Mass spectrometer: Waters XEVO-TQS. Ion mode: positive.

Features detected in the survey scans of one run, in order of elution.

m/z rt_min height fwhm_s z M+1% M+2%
279.957 7.07 6.4e5 25 - - -
298.074 7.17 9.7e5 22 - - -
433.082 7.17 8.3e5 57 - - -
432.698 7.17 6.3e5 19 - - -
228.038 7.22 1.4e6 28 - - -
432.570 7.22 8.4e5 22 - - -
367.275 7.22 7.5e5 28 - - -
596.887 7.22 6.9e5 16 - - -
358.890 7.22 5.9e5 35 - - -
421.880 7.28 1.7e6 32 - - -
394.802 7.28 1.4e6 32 - - -
432.890 7.28 1.4e6 16 - - -
433.018 7.28 1.3e6 76 - - -
358.633 7.28 1.0e6 28 - - -
268.562 7.28 8.9e5 92 - - -
422.968 7.28 7.3e5 19 - - -
252.877 7.28 4.9e5 25 - - -
422.200 7.33 1.5e6 13 - - -
514.698 7.33 1.1e6 66 - - -
167.154 7.33 8.2e5 22 - - -
449.213 7.33 6.9e5 35 - - -
253.133 7.33 6.4e5 41 - - -
166.962 7.33 6.1e5 19 - - -
466.305 7.38 9.6e5 60 - - -
148.972 7.38 8.5e5 44 - - -
162.161 7.43 1.7e6 19 - - -
439.035 7.43 5.4e5 22 - - -
396.146 7.43 4.6e5 22 - - -
421.688 7.49 1.2e6 32 - - -
493.126 7.49 9.8e5 13 - - -
268.498 7.49 9.8e5 32 - - -
337.252 7.49 6.4e5 19 - - -
492.806 7.49 6.1e5 16 - - -
465.921 7.54 9.7e5 28 - - -
366.955 7.59 7.7e5 25 - - -
423.160 7.59 7.6e5 32 - - -
429.945 7.59 4.8e5 25 - - -
150.125 7.65 9.6e5 19 - - -
350.952 7.65 9.4e5 25 - - -
395.634 7.65 7.2e5 19 - - -
